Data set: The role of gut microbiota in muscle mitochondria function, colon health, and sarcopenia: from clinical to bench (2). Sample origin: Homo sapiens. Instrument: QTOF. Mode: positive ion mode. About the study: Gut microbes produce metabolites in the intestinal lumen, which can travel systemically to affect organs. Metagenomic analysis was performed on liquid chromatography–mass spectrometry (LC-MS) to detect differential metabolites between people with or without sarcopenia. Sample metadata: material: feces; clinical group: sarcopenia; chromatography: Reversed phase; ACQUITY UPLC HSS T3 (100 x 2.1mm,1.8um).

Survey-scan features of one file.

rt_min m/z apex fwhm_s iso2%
10.39 535.397 4.0e2 6 -
10.39 473.353 3.2e2 3 -
10.39 486.326 3.0e2 5 -
10.40 377.267 8.1e2 3 -
10.40 403.284 7.1e2 4 -
10.41 421.378 8.6e2 3 -
10.41 443.357 7.7e2 2 -
10.41 223.169 5.9e2 22 -
10.41 587.285 4.1e2 2 -
10.41 511.398 5.1e2 5 -
10.41 519.404 4.5e2 35 -
10.41 532.368 4.4e2 4 -
10.41 465.355 3.3e2 3 -
10.41 489.356 3.0e2 5 -
10.42 538.386 9.5e2 10 -
10.42 549.374 4.1e2 5 -
10.42 427.358 3.6e2 5 -
10.42 461.324 2.7e2 4 -
10.43 459.345 2.8e2 4 -
10.44 205.143 5.0e2 4 -
10.44 163.133 3.5e2 4 -
10.45 207.159 3.2e2 4 -
10.46 228.129 4.4e2 3 -
10.46 599.407 3.9e2 10 -
10.46 570.916 3.0e2 2 -
10.48 479.314 5.2e2 3 -
10.48 319.223 3.5e2 4 -
10.49 426.300 7.0e2 4 -
10.49 421.310 6.7e2 4 -
10.49 279.232 6.3e2 19 -
10.49 566.250 4.3e2 3 -
10.49 461.324 3.4e2 6 -
10.49 443.350 3.3e2 8 -
10.50 392.315 8.0e2 4 -
10.50 463.342 6.0e2 15 -
10.50 491.372 5.2e2 17 -
10.50 501.355 4.9e2 12 -
10.51 493.388 7.1e2 5 -
10.51 567.259 4.4e2 3 -
10.51 533.254 4.3e2 2 -
10.51 535.396 4.2e2 11 -
10.51 489.355 3.1e2 5 -
10.51 81.070 3.0e2 5 -
10.51 333.202 2.8e2 3 -
10.51 702.535 8.5e2 10 -
10.51 295.227 3.5e2 8 -
10.52 511.398 4.8e2 8 -
10.53 515.371 3.1e2 6 -
10.54 557.380 8.5e2 7 -
10.54 746.561 4.3e2 8 -
10.54 480.367 3.7e2 5 -
10.55 485.323 1.2e3 7 -
10.55 532.368 4.5e2 6 -
10.55 631.452 4.1e2 8 -
10.55 355.283 3.3e2 3 -
10.55 555.366 3.2e2 3 -
10.55 499.376 2.5e2 3 -
10.56 481.366 5.5e2 4 -
10.56 511.337 3.1e2 6 -
10.56 613.441 3.1e2 6 -
10.56 505.349 1.5e3 6 -
10.56 427.303 6.2e2 3 -
10.56 487.340 5.4e2 9 -
10.56 509.383 4.1e2 16 -
10.56 497.360 3.5e2 5 -
10.57 559.396 1.3e3 11 -
10.57 561.411 1.2e3 6 -
10.57 441.372 9.1e2 4 -
10.57 513.354 7.6e2 9 -
10.57 446.327 6.1e2 4 -
10.57 703.537 4.2e2 8 -
10.58 521.419 1.7e3 4 -
10.58 465.357 4.3e2 10 -
10.58 537.413 3.7e2 9 -
10.59 615.485 9.2e2 9 -
10.59 659.512 5.5e2 8 -
10.59 251.201 2.7e2 4 -
10.60 345.301 8.8e2 3 -
10.60 362.326 5.1e2 2 -
10.60 313.274 4.1e2 2 -
10.60 663.461 4.5e2 14 -
10.60 429.332 4.1e2 8 -
10.61 374.303 9.8e2 5 -
10.61 575.411 8.5e2 9 -
10.62 607.290 1.5e3 7 -
10.62 352.321 1.4e3 4 -
10.62 423.362 3.4e2 10 -
10.63 185.115 1.1e3 22 -
10.63 107.967 3.5e2 23 -
10.63 95.086 3.0e2 3 -
10.63 644.493 2.5e2 5 -
10.64 327.201 3.4e2 6 -
10.64 572.461 3.2e2 5 -
10.65 618.428 1.5e3 4 -
10.65 619.436 1.0e3 6 -
10.65 527.434 1.4e3 9 -
10.65 348.286 5.4e2 2 -
10.65 205.143 5.0e2 23 -
10.66 462.358 7.3e2 3 -
10.67 532.388 4.1e2 10 -
10.67 484.340 4.0e2 2 -
10.68 576.417 4.1e2 7 -
10.69 89.060 4.9e2 13 -
10.70 531.384 1.5e3 9 -
10.70 87.044 7.7e2 26 -
10.70 540.392 3.6e2 11 -
10.70 528.435 2.8e2 5 -
10.70 483.408 1.4e3 9 -
10.70 444.338 7.9e2 10 -
10.70 195.123 5.5e2 11 -
10.70 228.129 3.0e2 4 -
10.74 560.368 1.5e3 10 -
10.74 239.149 5.2e2 15 -
10.75 660.292 6.1e2 14 -
10.75 151.096 5.8e2 11 -
10.75 283.175 4.7e2 9 -
10.75 428.372 3.1e2 2 -
10.75 429.373 3.6e2 2 -
10.77 355.282 8.7e2 9 -
10.77 459.346 4.5e2 10 -
10.77 613.443 3.0e2 7 -
10.77 163.133 2.5e2 3 -
10.78 350.326 7.4e2 10 -
10.79 377.326 6.4e2 10 -
10.80 519.404 2.7e2 7 -
10.80 158.964 3.1e2 6 -
10.81 537.414 3.2e2 7 -
10.81 297.242 3.1e2 8 -
10.83 619.464 5.1e2 2 -
10.83 513.354 3.5e2 8 -
10.85 550.256 8.9e2 3 -
10.85 521.419 7.8e2 5 -
10.88 435.290 5.8e2 4 -
10.88 181.123 3.1e2 3 -
10.89 599.409 1.4e3 3 -
10.89 615.403 3.0e2 3 -
10.91 443.314 1.2e3 3 -
10.91 281.247 2.9e2 6 -
10.93 548.299 7.0e2 2 -
10.94 531.273 1.1e3 3 -
10.95 158.963 3.0e2 7 -
10.95 166.087 6.0e2 5 -
10.96 430.322 4.2e2 5 -
10.97 120.081 8.4e2 6 -
10.97 491.372 2.8e2 5 -
10.98 654.331 1.2e3 2 -
10.98 478.331 6.5e2 2 -
10.98 295.227 2.8e2 5 -
10.99 637.304 6.5e2 2 -
10.99 457.350 5.5e2 4 -
10.99 659.286 5.0e2 2 -
10.99 663.454 3.5e2 7 -
10.99 587.427 2.4e2 3 -
11.00 444.344 4.3e2 3 -
11.00 519.403 3.6e2 6 -
11.00 537.414 3.2e2 4 -
11.00 441.261 3.8e2 2 -
11.00 557.381 3.5e2 6 -
11.01 450.297 1.7e3 3 -
11.01 541.386 4.8e2 17 -
11.01 485.324 4.3e2 7 -
11.01 521.419 3.4e2 4 -
11.02 561.411 1.2e3 12 -
11.02 560.398 3.6e2 11 -
11.03 599.408 8.4e2 5 -
11.03 435.289 7.2e2 3 -
11.03 531.383 5.7e2 8 -
11.03 615.402 3.4e2 2 -
11.04 513.354 5.4e2 9 -
11.04 353.266 4.4e2 3 -
11.04 158.964 3.1e2 21 -
11.05 619.465 5.7e2 6 -
11.05 616.410 3.1e2 3 -
11.05 619.437 2.8e2 6 -
11.05 483.381 2.7e2 5 -
11.06 609.268 7.6e2 3 -
11.06 677.479 2.5e2 4 -
11.07 479.313 2.8e2 2 -
11.08 703.535 6.6e2 3 -
11.09 447.286 2.5e2 4 -
11.10 559.396 1.1e3 11 -
11.10 473.345 2.9e2 8 -
11.10 535.396 6.3e2 9 -
11.10 633.460 5.9e2 7 -
11.10 515.370 3.9e2 15 -
11.10 534.384 3.3e2 2 -
11.11 441.372 1.1e3 8 -
11.11 917.756 6.6e2 2 -
11.11 535.302 5.7e2 3 -
11.11 613.442 5.2e2 19 -
11.11 207.174 4.5e2 2 -
11.11 616.461 4.3e2 16 -
11.11 575.411 3.4e2 7 -
11.12 459.346 1.2e3 4 -
11.12 589.434 7.5e2 7 -
11.12 489.355 4.2e2 13 -
11.12 587.428 3.8e2 8 -
11.12 435.289 3.3e2 3 -
11.13 461.323 3.1e2 8 -
11.14 347.315 1.2e3 3 -
11.14 545.402 5.4e2 12 -
11.14 364.342 5.1e2 11 -
11.14 445.370 3.6e2 7 -
11.14 557.452 2.7e2 6 -
11.14 491.371 2.4e2 5 -
11.15 181.123 3.8e2 2 -
11.15 512.415 3.4e2 13 -
11.15 573.450 3.1e2 7 -
11.15 295.226 2.8e2 3 -
11.15 521.418 2.5e2 4 -
11.15 686.502 5.8e2 3 -
11.15 394.352 4.0e2 11 -
11.15 467.373 4.0e2 2 -
11.15 629.501 3.7e2 9 -
11.15 429.332 3.4e2 4 -
11.16 585.476 6.5e2 10 -
11.16 541.449 6.4e2 10 -
11.16 672.524 5.2e2 8 -
11.16 663.454 3.8e2 11 -
11.16 519.404 3.6e2 12 -
11.16 716.551 2.9e2 4 -
11.17 642.476 4.5e2 3 -
11.17 468.388 3.6e2 11 -
11.17 556.442 3.5e2 11 -
11.17 563.264 3.5e2 2 -
11.17 493.387 3.0e2 5 -
11.17 81.070 2.7e2 5 -
11.18 356.316 1.2e3 3 -
11.18 537.413 3.2e2 9 -
11.19 438.378 6.4e2 13 -
11.19 628.498 1.1e3 7 -
11.19 454.331 7.8e2 3 -
11.20 584.472 1.4e3 11 -
11.20 501.376 8.8e2 12 -
11.21 417.299 6.8e2 8 -
11.21 477.393 6.5e2 5 -
11.21 499.375 4.5e2 3 -
11.21 195.123 4.0e2 8 -
11.23 569.274 1.6e3 3 -
11.23 551.264 6.7e2 4 -
11.23 607.283 5.2e2 5 -
11.23 568.266 4.2e2 3 -
11.23 567.259 3.3e2 3 -
11.24 87.044 3.5e2 4 -
11.24 151.096 2.6e2 5 -
11.24 576.469 3.7e2 11 -
11.24 600.467 3.1e2 10 -
11.26 658.508 3.8e2 17 -
11.27 575.466 8.6e2 12 -
11.27 413.324 7.9e2 9 -
11.27 227.126 5.8e2 5 -
11.28 457.350 1.5e3 9 -
11.28 447.346 7.7e2 4 -
11.29 469.329 4.8e2 21 -
11.29 239.149 3.8e2 10 -
11.29 185.115 3.7e2 4 -
11.32 445.395 6.1e2 8 -
11.32 466.404 4.4e2 8 -
11.32 133.102 3.5e2 5 -
11.33 191.180 4.1e2 7 -
11.34 135.117 5.1e2 7 -
11.34 93.070 3.6e2 6 -
11.34 271.242 7.0e2 7 -
11.34 148.121 4.2e2 6 -
11.35 119.085 6.3e2 7 -
11.35 81.070 6.3e2 9 -
11.35 107.086 5.3e2 8 -
11.35 91.055 4.7e2 7 -
11.35 161.133 4.0e2 5 -
11.35 461.399 4.0e2 5 -
11.35 245.226 3.8e2 4 -
11.36 149.132 8.5e2 8 -
11.36 285.257 4.5e2 7 -
11.37 369.315 1.4e3 8 -
11.37 483.380 1.3e3 5 -
11.37 123.117 1.2e3 8 -
11.37 163.148 7.1e2 7 -
11.38 109.101 1.4e3 8 -
11.38 189.164 9.3e2 8 -
11.38 95.086 8.3e2 8 -
11.38 121.101 5.9e2 8 -
11.39 105.070 7.4e2 8 -
11.40 370.319 3.8e2 7 -
11.42 107.967 3.1e2 4 -
11.43 584.471 3.8e2 15 -
11.43 501.375 2.9e2 5 -
11.44 382.331 1.1e3 3 -
11.44 452.394 5.7e2 9 -
11.44 370.330 3.7e2 2 -
11.44 468.389 3.1e2 4 -
11.44 424.363 2.9e2 3 -
11.44 415.320 1.2e3 13 -
11.45 628.498 3.1e2 10 -
11.46 592.266 9.6e2 3 -
11.47 227.126 1.3e3 6 -
11.48 185.115 6.8e2 6 -
11.49 512.415 3.1e2 8 -
11.49 394.352 3.1e2 6 -
11.50 658.508 3.0e2 16 -
11.50 107.967 2.8e2 10 -
11.51 438.378 5.3e2 15 -
11.51 663.454 4.2e2 36 -
11.51 158.964 3.7e2 31 -
11.51 600.466 2.9e2 4 -
11.52 425.304 6.1e2 9 -
11.52 529.889 4.0e2 13 -
11.52 575.466 3.4e2 3 -
11.52 567.293 3.3e2 2 -
11.52 468.389 2.8e2 9 -
11.53 165.091 7.1e2 5 -
11.53 447.345 3.3e2 2 -
11.54 447.286 6.1e2 7 -
11.55 109.101 3.5e2 5 -
11.56 701.517 9.4e2 4 -
11.56 439.316 3.6e2 2 -
11.57 921.788 1.4e3 3 -
11.57 147.117 6.9e2 5 -
11.57 679.535 4.8e2 3 -
11.57 207.174 4.5e2 3 -
11.57 369.314 3.6e2 4 -
11.57 675.674 3.4e2 3 -
11.57 408.308 2.7e2 2 -
11.59 417.336 4.5e2 10 -
11.59 418.338 4.5e2 4 -
11.60 455.314 1.3e3 8 -
11.61 227.126 9.3e2 4 -
11.61 185.115 5.1e2 3 -
11.64 397.350 6.6e2 8 -
11.64 120.081 4.0e2 8 -
11.64 423.362 1.5e3 3 -
11.64 452.315 3.9e2 7 -
11.64 575.466 3.8e2 6 -
11.65 441.372 4.7e2 2 -
11.66 446.371 3.9e2 4 -
11.69 413.324 3.5e2 10 -
11.69 613.443 9.9e2 7 -
11.69 418.329 8.5e2 4 -
11.69 464.313 7.8e2 5 -
11.69 443.335 6.2e2 16 -
11.69 383.313 6.1e2 4 -
11.69 685.434 3.8e2 12 -
11.69 531.386 3.4e2 10 -
11.69 611.463 3.2e2 6 -
11.69 618.477 2.9e2 4 -
11.70 561.410 5.6e2 17 -
11.70 501.375 3.6e2 11 -
11.71 589.441 5.2e2 13 -
11.71 541.386 3.3e2 5 -
11.71 489.355 2.7e2 3 -
11.72 617.473 8.2e2 13 -
11.74 727.531 6.0e2 4 -
11.76 429.334 6.4e2 2 -
11.78 459.346 3.0e2 3 -
11.80 393.298 7.9e2 3 -
11.80 399.307 3.4e2 13 -
11.81 483.344 4.0e2 3 -
11.82 593.275 4.9e2 4 -
11.82 597.447 4.8e2 18 -
11.83 430.331 3.8e2 6 -
11.83 614.445 3.3e2 3 -
11.83 529.889 3.0e2 4 -
11.84 595.432 5.0e2 22 -
11.85 279.232 3.9e2 7 -
11.85 573.451 2.8e2 3 -
11.86 577.482 3.8e2 8 -
11.86 593.476 2.9e2 2 -
11.87 614.482 4.1e2 13 -
11.88 570.456 4.6e2 13 -
11.88 438.378 2.7e2 4 -
11.92 540.445 2.7e2 5 -
11.93 284.295 6.8e2 4 -
11.96 429.335 1.4e3 8 -
11.96 399.306 2.7e2 4 -
11.98 482.404 4.4e2 19 -
11.99 438.379 2.8e2 5 -
12.04 570.916 7.5e2 4 -
12.04 101.071 3.9e2 3 -
12.04 694.139 2.6e2 2 -
12.05 529.889 1.2e3 4 -
12.05 130.159 5.8e2 44 -
12.06 470.331 6.2e2 12 -
12.07 107.967 1.7e3 3 -
12.07 80.948 1.2e3 3 -
12.07 158.964 3.3e2 10 -
12.07 531.386 2.8e2 4 -
12.08 327.227 4.3e2 3 -
12.08 244.954 7.1e2 2 -
12.08 184.889 5.6e2 2 -
12.08 229.141 3.5e2 4 -
12.09 491.234 4.8e2 2 -
12.09 409.229 3.5e2 2 -
12.11 202.970 1.4e3 2 -
12.13 404.993 1.2e3 2 -
12.13 278.955 8.1e2 2 -
12.14 282.014 1.2e3 2 -
12.14 82.998 1.0e3 3 -
12.14 480.978 1.0e3 2 -
12.14 457.283 9.7e2 4 -
12.14 578.958 8.2e2 9 -
12.14 342.960 4.0e2 9 -
